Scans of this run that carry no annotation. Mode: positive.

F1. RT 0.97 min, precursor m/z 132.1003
113.963 / 16, 132.101 / 100

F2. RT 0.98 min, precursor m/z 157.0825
110.071 / 8, 112.073 / 10, 157.085 / 100

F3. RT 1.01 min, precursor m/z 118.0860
117.101 / 24, 118.067 / 13, 118.085 / 100, 118.125 / 12

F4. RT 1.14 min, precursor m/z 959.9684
227.158 / 34, 242.005 / 14, 327.108 / 27, 337.094 / 6, 355.925 / 7, 367.935 / 17, 455.219 / 5, 493.261 / 16, 565.120 / 23, 568.863 / 14, 620.132 / 14, 957.985 / 35, 959.961 / 100

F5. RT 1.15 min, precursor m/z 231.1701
86.096 / 13, 100.009 / 9, 116.067 / 23, 136.122 / 22, 145.991 / 7, 146.972 / 17, 184.114 / 12, 185.124 / 22, 190.036 / 11, 231.172 / 100

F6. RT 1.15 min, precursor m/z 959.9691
188.072 / 16, 205.108 / 26, 285.014 / 22, 292.961 / 12, 301.112 / 17, 461.033 / 14, 466.270 / 11, 531.089 / 21, 557.095 / 12, 695.312 / 12, 713.957 / 16, 941.516 / 27, 958.013 / 61, 959.957 / 100

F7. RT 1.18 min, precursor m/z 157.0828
93.046 / 21, 113.040 / 21, 124.999 / 29, 130.086 / 28, 157.083 / 100

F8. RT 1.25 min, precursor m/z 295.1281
120.070 / 27, 129.105 / 26, 136.076 / 36, 166.088 / 100, 235.110 / 26, 237.213 / 34, 249.966 / 21, 255.222 / 19, 255.988 / 20, 273.853 / 24, 277.115 / 30, 278.127 / 33, 281.208 / 16, 293.129 / 20

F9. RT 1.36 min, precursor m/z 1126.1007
170.059 / 2, 188.071 / 60, 189.073 / 7, 205.097 / 100, 206.101 / 18, 207.104 / 2, 453.952 / 1, 678.006 / 2, 790.004 / 2, 922.016 / 37, 923.021 / 7, 924.029 / 2

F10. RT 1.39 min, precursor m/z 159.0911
113.963 / 14, 132.081 / 19, 135.077 / 18, 141.956 / 13, 159.089 / 100

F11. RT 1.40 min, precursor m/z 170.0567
107.960 / 29, 127.109 / 25, 170.058 / 100

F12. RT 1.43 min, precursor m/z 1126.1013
188.070 / 36, 189.072 / 5, 205.096 / 100, 206.098 / 8, 677.977 / 1, 789.975 / 1, 922.010 / 19, 923.022 / 5

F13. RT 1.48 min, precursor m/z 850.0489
245.939 / 5, 299.932 / 4, 319.939 / 7, 320.913 / 6, 339.947 / 4, 431.943 / 5, 543.984 / 10, 583.972 / 5, 625.259 / 4, 655.964 / 4, 675.989 / 16, 808.006 / 100, 809.021 / 7, 850.054 / 23

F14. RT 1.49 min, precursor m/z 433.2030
80.061 / 8, 91.054 / 13, 188.072 / 100, 196.129 / 20, 205.094 / 81, 229.122 / 25, 261.149 / 30, 317.193 / 14, 331.074 / 17, 347.186 / 16, 391.067 / 24, 393.181 / 16, 410.226 / 11, 414.240 / 14

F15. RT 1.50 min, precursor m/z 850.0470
175.999 / 8, 227.923 / 9, 232.924 / 9, 284.126 / 9, 431.945 / 7, 543.282 / 9, 543.968 / 11, 563.969 / 14, 583.968 / 9, 655.974 / 20, 675.984 / 16, 808.004 / 100, 808.993 / 32, 850.046 / 43

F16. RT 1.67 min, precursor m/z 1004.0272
374.146 / 9, 408.730 / 9, 472.529 / 8, 529.547 / 12, 634.720 / 9, 639.189 / 7, 652.856 / 6, 677.960 / 7, 827.385 / 14, 845.969 / 6, 901.052 / 9, 922.036 / 8, 943.983 / 100, 944.974 / 25

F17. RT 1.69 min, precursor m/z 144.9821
103.957 / 12, 112.087 / 10, 121.970 / 60, 122.973 / 7, 131.963 / 13, 144.986 / 100

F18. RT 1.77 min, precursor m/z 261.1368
106.070 / 30, 170.074 / 100, 188.067 / 44, 191.081 / 68, 201.115 / 78, 212.142 / 56, 239.017 / 70, 254.154 / 77, 256.956 / 90

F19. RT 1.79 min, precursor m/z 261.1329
104.049 / 60, 159.097 / 70, 188.077 / 71, 198.118 / 100, 227.130 / 43, 245.135 / 74

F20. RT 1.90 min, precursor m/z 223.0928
114.075 / 36, 182.978 / 23, 223.091 / 100

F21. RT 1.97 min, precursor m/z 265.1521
106.051 / 10, 161.098 / 10, 167.083 / 12, 173.078 / 8, 197.157 / 9, 219.100 / 12, 220.146 / 11, 225.082 / 10, 230.126 / 12, 249.112 / 8, 249.146 / 14, 263.135 / 8, 265.150 / 100

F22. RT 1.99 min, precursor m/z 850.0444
232.928 / 7, 245.938 / 7, 248.913 / 9, 322.211 / 5, 398.023 / 5, 470.962 / 6, 503.948 / 5, 543.968 / 6, 563.963 / 18, 655.968 / 6, 675.983 / 15, 808.002 / 100, 809.028 / 9, 850.041 / 27

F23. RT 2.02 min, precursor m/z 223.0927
137.007 / 71, 149.059 / 63, 158.981 / 100, 175.984 / 80, 185.047 / 75, 189.152 / 48

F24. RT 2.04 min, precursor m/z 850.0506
245.934 / 7, 267.009 / 4, 299.920 / 4, 311.179 / 5, 348.967 / 6, 461.147 / 4, 469.982 / 6, 471.958 / 7, 543.955 / 7, 563.960 / 5, 675.979 / 12, 807.998 / 100, 809.015 / 17, 850.049 / 49

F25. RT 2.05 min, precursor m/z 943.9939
176.100 / 4, 267.058 / 4, 281.174 / 4, 288.127 / 4, 325.081 / 4, 329.073 / 7, 330.159 / 8, 421.133 / 6, 441.226 / 6, 453.938 / 5, 465.654 / 6, 570.057 / 4, 613.054 / 4, 943.997 / 100

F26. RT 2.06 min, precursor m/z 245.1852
86.098 / 42, 95.045 / 9, 123.081 / 9, 134.042 / 8, 150.996 / 3, 153.096 / 11, 198.131 / 7, 200.180 / 8, 211.120 / 8, 227.179 / 8, 245.188 / 100

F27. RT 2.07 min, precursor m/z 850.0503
236.975 / 5, 248.909 / 5, 323.198 / 5, 347.146 / 5, 401.016 / 6, 471.945 / 6, 544.972 / 11, 563.960 / 5, 675.974 / 13, 807.997 / 100, 808.993 / 13, 809.047 / 7, 810.011 / 8, 850.041 / 36

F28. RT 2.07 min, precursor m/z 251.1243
86.098 / 18, 144.083 / 16, 212.082 / 23, 217.106 / 16, 233.118 / 21, 235.085 / 15, 237.911 / 6, 245.970 / 13, 248.078 / 7, 251.122 / 100

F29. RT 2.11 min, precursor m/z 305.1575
86.098 / 9, 137.057 / 14, 151.111 / 9, 159.090 / 9, 187.104 / 10, 188.069 / 11, 189.070 / 7, 205.096 / 13, 247.158 / 7, 265.107 / 8, 273.108 / 8, 289.145 / 7, 302.173 / 8, 305.157 / 100

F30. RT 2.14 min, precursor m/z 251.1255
110.074 / 31, 167.107 / 30, 202.080 / 13, 223.038 / 27, 231.108 / 27, 249.213 / 22, 251.127 / 100

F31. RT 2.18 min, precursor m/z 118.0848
117.051 / 16, 118.089 / 100

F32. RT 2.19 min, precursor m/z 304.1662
86.095 / 21, 101.062 / 24, 131.069 / 26, 132.100 / 22, 137.058 / 100, 159.100 / 24, 171.107 / 22, 186.128 / 23, 205.096 / 54, 246.107 / 24, 273.117 / 35, 279.989 / 23, 298.893 / 22, 302.163 / 22

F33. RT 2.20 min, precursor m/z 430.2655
110.069 / 24, 133.064 / 19, 185.126 / 83, 227.034 / 23, 227.107 / 18, 246.141 / 100, 249.076 / 21, 253.082 / 19, 298.219 / 20, 299.216 / 52, 315.135 / 19, 370.093 / 18, 397.150 / 22, 430.263 / 68

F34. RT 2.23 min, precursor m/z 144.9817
97.862 / 6, 99.080 / 7, 121.965 / 89, 122.012 / 4, 131.964 / 6, 144.983 / 100

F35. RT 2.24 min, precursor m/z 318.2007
84.041 / 23, 127.086 / 21, 148.059 / 20, 159.109 / 46, 185.089 / 20, 187.108 / 100, 194.062 / 39, 205.119 / 21, 209.076 / 23, 210.084 / 21, 253.101 / 27, 275.081 / 22, 281.111 / 25, 316.215 / 49

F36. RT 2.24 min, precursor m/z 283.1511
97.099 / 20, 152.088 / 16, 165.088 / 17, 167.105 / 24, 171.142 / 17, 175.143 / 19, 179.175 / 18, 229.038 / 18, 238.229 / 21, 243.135 / 17, 247.243 / 20, 267.144 / 16, 276.011 / 20, 283.148 / 100

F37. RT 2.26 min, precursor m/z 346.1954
127.092 / 18, 132.099 / 28, 155.102 / 15, 163.073 / 15, 176.101 / 15, 185.080 / 100, 186.118 / 29, 187.103 / 37, 214.126 / 23, 246.143 / 31, 247.126 / 18, 300.195 / 16, 328.182 / 16, 346.192 / 18

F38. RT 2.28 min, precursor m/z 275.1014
120.074 / 22, 132.096 / 21, 143.114 / 19, 159.090 / 41, 184.072 / 52, 196.068 / 17, 202.088 / 100, 233.137 / 14, 235.123 / 16, 258.070 / 24

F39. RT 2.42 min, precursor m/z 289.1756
107.048 / 21, 112.071 / 33, 113.071 / 21, 167.110 / 23, 175.107 / 54, 177.034 / 23, 183.100 / 33, 195.105 / 27, 197.114 / 21, 247.174 / 44, 271.061 / 24, 271.172 / 26, 272.165 / 36, 289.174 / 100

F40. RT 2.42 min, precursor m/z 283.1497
93.070 / 18, 111.119 / 15, 127.143 / 15, 153.131 / 11, 155.184 / 13, 165.092 / 10, 168.105 / 10, 201.113 / 13, 210.124 / 12, 212.945 / 11, 233.070 / 10, 240.231 / 12, 265.261 / 11, 283.153 / 100

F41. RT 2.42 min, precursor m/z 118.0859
107.522 / 14, 118.085 / 100

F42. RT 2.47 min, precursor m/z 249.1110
98.974 / 12, 107.052 / 16, 148.018 / 13, 160.047 / 9, 161.098 / 11, 187.079 / 16, 189.098 / 14, 249.113 / 100

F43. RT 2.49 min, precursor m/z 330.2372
107.047 / 24, 147.111 / 21, 149.053 / 25, 171.150 / 51, 173.131 / 22, 185.168 / 28, 196.104 / 30, 199.144 / 100, 213.159 / 62, 214.164 / 22, 269.135 / 34, 288.097 / 22, 294.145 / 24, 316.204 / 25

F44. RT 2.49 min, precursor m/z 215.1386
96.079 / 34, 119.049 / 46, 125.095 / 39, 130.052 / 22, 131.931 / 64, 154.116 / 25, 155.120 / 38, 159.019 / 70, 172.128 / 100, 188.063 / 29

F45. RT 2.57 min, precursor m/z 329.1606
107.051 / 77, 134.100 / 20, 147.041 / 29, 149.103 / 38, 150.097 / 20, 171.146 / 63, 187.114 / 22, 199.143 / 100, 213.156 / 37, 217.119 / 27, 233.116 / 22, 269.133 / 71, 275.130 / 48, 313.137 / 23

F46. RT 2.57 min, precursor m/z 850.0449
245.931 / 5, 246.919 / 5, 248.918 / 5, 299.924 / 6, 317.053 / 6, 319.947 / 4, 451.957 / 6, 563.961 / 5, 655.962 / 5, 675.987 / 11, 807.999 / 100, 809.001 / 25, 810.009 / 7, 850.053 / 36

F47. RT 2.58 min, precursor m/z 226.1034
113.022 / 8, 184.967 / 7, 186.952 / 7, 204.958 / 6, 209.107 / 15, 226.101 / 100

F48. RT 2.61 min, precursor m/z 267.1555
129.101 / 4, 199.174 / 3, 204.074 / 3, 205.086 / 7, 224.124 / 3, 225.048 / 5, 226.104 / 3, 231.094 / 7, 232.092 / 3, 249.110 / 23, 249.143 / 10, 250.112 / 9, 251.233 / 3, 267.156 / 100

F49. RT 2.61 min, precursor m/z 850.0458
167.071 / 5, 228.911 / 4, 279.178 / 6, 287.970 / 4, 317.934 / 6, 319.930 / 4, 451.950 / 6, 523.952 / 5, 543.967 / 10, 675.993 / 8, 808.004 / 100, 809.006 / 17, 809.999 / 6, 850.048 / 44

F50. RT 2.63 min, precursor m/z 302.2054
86.090 / 38, 132.102 / 26, 136.072 / 24, 143.122 / 100, 148.058 / 19, 171.110 / 30, 191.109 / 23, 205.020 / 32, 215.135 / 28, 242.188 / 22, 278.090 / 34, 285.190 / 58, 290.144 / 24, 302.206 / 85

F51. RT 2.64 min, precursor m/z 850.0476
156.082 / 6, 182.077 / 5, 241.124 / 4, 244.916 / 5, 301.122 / 5, 328.967 / 7, 359.961 / 4, 563.969 / 5, 675.980 / 15, 808.006 / 100, 809.010 / 22, 809.997 / 6, 810.034 / 4, 850.043 / 26

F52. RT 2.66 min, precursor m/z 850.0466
256.964 / 6, 317.939 / 9, 431.961 / 7, 432.919 / 5, 491.057 / 5, 515.956 / 6, 563.969 / 11, 564.175 / 5, 607.244 / 6, 675.993 / 12, 695.989 / 9, 807.999 / 100, 809.014 / 28, 850.047 / 34

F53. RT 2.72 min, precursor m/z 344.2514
132.097 / 20, 181.046 / 100, 182.078 / 20, 183.150 / 30, 185.165 / 38, 187.142 / 20, 199.178 / 22, 211.080 / 24, 212.147 / 20, 213.161 / 69, 215.140 / 23, 229.148 / 28, 309.117 / 20, 342.234 / 57

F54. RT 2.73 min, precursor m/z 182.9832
100.944 / 12, 105.065 / 11, 123.074 / 11, 131.972 / 33, 141.959 / 11, 143.971 / 16, 155.981 / 14, 159.969 / 100, 181.082 / 13, 182.983 / 11

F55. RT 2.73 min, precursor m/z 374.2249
123.080 / 18, 151.098 / 30, 205.109 / 23, 210.106 / 23, 215.136 / 24, 243.135 / 100, 244.129 / 17, 245.186 / 22, 261.148 / 23, 293.108 / 19, 301.189 / 18, 355.232 / 21, 358.186 / 17, 372.195 / 20

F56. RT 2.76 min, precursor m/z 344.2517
132.105 / 13, 163.074 / 16, 181.050 / 100, 183.148 / 14, 185.163 / 60, 213.160 / 96, 215.137 / 17, 229.156 / 21, 230.152 / 14, 246.196 / 15, 310.079 / 18, 327.242 / 13, 335.121 / 13, 342.234 / 38

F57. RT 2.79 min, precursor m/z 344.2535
132.102 / 32, 165.092 / 25, 181.049 / 100, 182.091 / 25, 183.147 / 35, 185.169 / 42, 186.167 / 44, 213.161 / 82, 229.153 / 23, 233.145 / 25, 301.072 / 25, 325.072 / 25, 326.237 / 30, 344.255 / 75

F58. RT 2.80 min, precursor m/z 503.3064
89.061 / 57, 95.008 / 23, 107.075 / 31, 133.087 / 29, 174.136 / 25, 175.072 / 40, 241.145 / 30, 267.159 / 33, 281.170 / 27, 312.228 / 26, 322.198 / 24, 415.250 / 24, 443.194 / 29, 503.311 / 100

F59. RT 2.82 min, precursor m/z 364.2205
120.077 / 66, 156.076 / 56, 182.052 / 73, 192.100 / 52, 198.070 / 89, 201.118 / 100, 218.150 / 68, 219.142 / 79, 220.132 / 63, 221.855 / 59, 227.137 / 65, 268.160 / 77, 320.151 / 65, 347.185 / 61

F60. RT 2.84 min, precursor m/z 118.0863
117.957 / 17, 118.087 / 100, 118.121 / 14

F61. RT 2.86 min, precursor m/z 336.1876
99.044 / 60, 126.089 / 100, 143.116 / 78, 177.102 / 67, 181.134 / 65, 194.126 / 62, 205.094 / 85, 243.111 / 79, 275.199 / 70, 291.173 / 79, 293.064 / 60, 313.145 / 96, 318.200 / 68, 319.163 / 81

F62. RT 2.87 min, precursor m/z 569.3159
129.103 / 2, 208.066 / 2, 230.145 / 2, 233.164 / 3, 241.126 / 2, 249.108 / 8, 251.129 / 2, 267.120 / 12, 280.089 / 2, 307.154 / 2, 376.162 / 2, 432.059 / 2, 514.197 / 2, 569.313 / 100

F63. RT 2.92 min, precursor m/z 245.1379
109.101 / 40, 112.084 / 17, 125.096 / 100, 151.113 / 33, 189.116 / 53, 192.065 / 62, 207.139 / 21, 216.147 / 24, 217.999 / 40, 227.123 / 75, 228.094 / 36

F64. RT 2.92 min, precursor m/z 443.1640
120.082 / 22, 175.150 / 16, 206.068 / 19, 224.091 / 22, 254.154 / 15, 264.121 / 18, 272.137 / 15, 301.131 / 19, 323.018 / 15, 404.180 / 17, 418.073 / 21, 424.176 / 15, 438.212 / 18, 443.163 / 100

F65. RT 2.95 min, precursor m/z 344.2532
85.060 / 13, 123.115 / 17, 163.076 / 39, 171.111 / 15, 175.075 / 14, 176.124 / 13, 181.047 / 19, 185.163 / 39, 213.157 / 100, 214.163 / 15, 231.171 / 18, 234.067 / 14, 264.127 / 14, 322.171 / 13

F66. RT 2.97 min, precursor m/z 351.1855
120.078 / 41, 121.090 / 20, 159.096 / 30, 160.002 / 17, 181.057 / 17, 191.122 / 42, 205.098 / 35, 219.107 / 19, 259.089 / 18, 260.194 / 26, 277.805 / 17, 290.176 / 17, 293.164 / 28, 351.190 / 100

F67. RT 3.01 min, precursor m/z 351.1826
110.971 / 13, 159.089 / 23, 163.105 / 14, 167.095 / 13, 171.112 / 11, 233.118 / 13, 237.140 / 12, 258.876 / 15, 315.194 / 11, 332.187 / 11, 335.135 / 31, 349.199 / 17, 349.267 / 10, 351.183 / 100

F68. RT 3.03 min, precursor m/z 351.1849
96.078 / 40, 147.064 / 38, 159.093 / 92, 166.088 / 100, 181.122 / 45, 199.002 / 43, 215.108 / 64, 221.159 / 38, 224.013 / 38, 288.199 / 77, 303.189 / 34, 321.050 / 52, 329.188 / 44, 349.203 / 38

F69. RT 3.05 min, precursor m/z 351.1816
89.056 / 19, 96.079 / 21, 173.120 / 20, 217.076 / 16, 238.070 / 30, 267.096 / 13, 288.192 / 16, 304.074 / 14, 310.185 / 16, 333.209 / 25, 335.132 / 41, 349.157 / 16, 349.191 / 23, 351.185 / 100

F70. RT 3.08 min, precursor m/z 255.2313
95.086 / 23, 99.118 / 28, 107.088 / 26, 109.097 / 27, 139.103 / 25, 145.086 / 27, 203.055 / 28, 216.068 / 21, 219.217 / 21, 237.216 / 100, 238.048 / 21, 238.224 / 24, 241.113 / 26, 255.233 / 55

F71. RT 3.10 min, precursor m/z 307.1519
110.070 / 8, 120.079 / 8, 123.080 / 5, 135.117 / 11, 137.046 / 7, 145.125 / 9, 166.058 / 7, 170.114 / 7, 181.050 / 8, 205.095 / 9, 207.910 / 6, 247.148 / 6, 289.143 / 8, 307.150 / 100

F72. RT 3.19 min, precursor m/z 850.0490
236.958 / 7, 248.917 / 4, 268.937 / 4, 293.031 / 4, 319.940 / 9, 372.441 / 4, 451.947 / 6, 583.962 / 4, 655.971 / 4, 661.218 / 4, 696.005 / 5, 808.001 / 100, 809.011 / 14, 850.046 / 24

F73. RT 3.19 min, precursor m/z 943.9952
172.055 / 17, 215.114 / 11, 218.138 / 15, 240.238 / 13, 329.147 / 12, 379.149 / 12, 433.514 / 22, 463.149 / 10, 566.949 / 10, 697.183 / 12, 741.353 / 11, 941.516 / 14, 942.382 / 11, 943.994 / 100

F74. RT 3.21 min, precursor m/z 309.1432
99.048 / 4, 99.082 / 5, 129.103 / 9, 177.129 / 5, 213.129 / 5, 217.160 / 5, 231.133 / 4, 263.235 / 5, 273.119 / 6, 291.134 / 94, 291.194 / 6, 292.137 / 37, 307.152 / 10, 309.144 / 100

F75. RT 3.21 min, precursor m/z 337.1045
114.092 / 7, 123.120 / 5, 127.077 / 6, 144.103 / 5, 152.103 / 7, 178.010 / 5, 187.104 / 6, 250.022 / 7, 277.137 / 6, 283.156 / 5, 296.836 / 7, 335.117 / 6, 335.187 / 15, 337.104 / 100

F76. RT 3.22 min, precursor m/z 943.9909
157.095 / 11, 213.132 / 21, 244.100 / 14, 265.175 / 19, 298.168 / 16, 378.241 / 15, 493.269 / 11, 517.051 / 12, 518.272 / 14, 549.174 / 13, 605.254 / 12, 689.147 / 13, 802.845 / 11, 943.991 / 100

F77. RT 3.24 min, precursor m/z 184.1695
97.027 / 5, 97.972 / 3, 115.983 / 5, 141.958 / 6, 159.972 / 9, 161.966 / 10, 184.171 / 100

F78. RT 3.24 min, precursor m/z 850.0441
123.078 / 5, 169.082 / 5, 238.950 / 5, 248.920 / 13, 299.931 / 11, 409.087 / 5, 492.560 / 6, 541.362 / 5, 543.954 / 6, 655.969 / 8, 675.978 / 15, 807.996 / 100, 809.013 / 21, 850.039 / 26

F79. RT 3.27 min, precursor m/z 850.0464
157.103 / 8, 181.056 / 9, 184.131 / 12, 346.191 / 9, 359.945 / 17, 451.957 / 12, 471.959 / 10, 543.965 / 13, 563.979 / 10, 675.988 / 33, 805.099 / 10, 808.002 / 100, 809.016 / 25, 850.043 / 52

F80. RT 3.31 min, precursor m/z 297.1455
131.047 / 21, 133.066 / 53, 161.136 / 21, 166.089 / 21, 172.086 / 21, 193.142 / 30, 199.079 / 20, 215.080 / 24, 224.087 / 21, 237.227 / 42, 239.237 / 29, 257.242 / 29, 279.139 / 100, 295.169 / 20

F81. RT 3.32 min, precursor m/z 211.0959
105.036 / 23, 120.081 / 19, 143.998 / 10, 149.060 / 100, 150.063 / 35, 153.050 / 17, 165.065 / 12, 211.094 / 10

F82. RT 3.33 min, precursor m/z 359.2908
163.072 / 7, 204.113 / 9, 210.109 / 8, 237.100 / 9, 238.221 / 15, 254.205 / 9, 255.215 / 9, 256.227 / 100, 257.230 / 7, 323.145 / 8, 331.166 / 9, 342.176 / 12, 342.239 / 11, 359.289 / 41

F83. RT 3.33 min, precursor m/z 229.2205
105.033 / 28, 136.121 / 21, 167.066 / 18, 182.124 / 13, 184.168 / 51, 185.176 / 21, 193.159 / 4, 194.162 / 15, 200.176 / 15, 229.217 / 100

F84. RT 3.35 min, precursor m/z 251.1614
170.126 / 14, 187.034 / 13, 229.016 / 13, 232.090 / 8, 245.091 / 3, 247.091 / 13, 251.159 / 100

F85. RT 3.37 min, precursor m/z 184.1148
97.973 / 34, 113.972 / 22, 131.980 / 23, 141.955 / 15, 145.106 / 24, 152.970 / 5, 159.966 / 25, 167.070 / 20, 177.979 / 45, 181.122 / 32, 184.116 / 100

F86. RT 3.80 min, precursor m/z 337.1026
97.063 / 6, 187.067 / 7, 218.163 / 5, 219.124 / 4, 246.169 / 7, 247.048 / 4, 263.036 / 3, 283.157 / 7, 312.182 / 6, 322.294 / 3, 335.183 / 25, 335.216 / 4, 337.098 / 100

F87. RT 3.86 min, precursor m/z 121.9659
103.952 / 17, 121.967 / 100

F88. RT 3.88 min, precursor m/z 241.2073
124.120 / 83, 140.149 / 84, 171.136 / 100, 182.092 / 87, 203.131 / 79, 223.106 / 99, 223.194 / 74, 231.094 / 64

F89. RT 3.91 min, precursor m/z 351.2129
165.085 / 22, 191.102 / 14, 214.176 / 26, 217.152 / 22, 230.075 / 18, 235.157 / 16, 252.072 / 21, 252.130 / 29, 253.151 / 20, 287.136 / 31, 293.078 / 15, 306.247 / 23, 349.198 / 36, 351.211 / 100

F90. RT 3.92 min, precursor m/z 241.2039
123.118 / 100, 124.116 / 55, 126.095 / 54, 157.120 / 42, 219.978 / 46, 223.201 / 50, 226.063 / 67

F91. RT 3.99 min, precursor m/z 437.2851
100.051 / 20, 135.041 / 28, 186.144 / 28, 205.086 / 26, 249.032 / 17, 270.131 / 19, 276.152 / 22, 279.073 / 17, 304.180 / 19, 397.278 / 22, 418.252 / 24, 435.231 / 31, 435.268 / 45, 437.286 / 100

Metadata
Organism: Homo sapiens
Instrument: maXis
Study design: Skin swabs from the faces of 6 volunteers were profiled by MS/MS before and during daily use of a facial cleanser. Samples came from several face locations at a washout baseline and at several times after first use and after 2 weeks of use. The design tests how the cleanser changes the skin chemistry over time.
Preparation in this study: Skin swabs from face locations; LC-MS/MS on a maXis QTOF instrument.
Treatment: Colgate facial cleanser
Material: facial skin swab
Time: day 14, 88 hours after use
Dataset: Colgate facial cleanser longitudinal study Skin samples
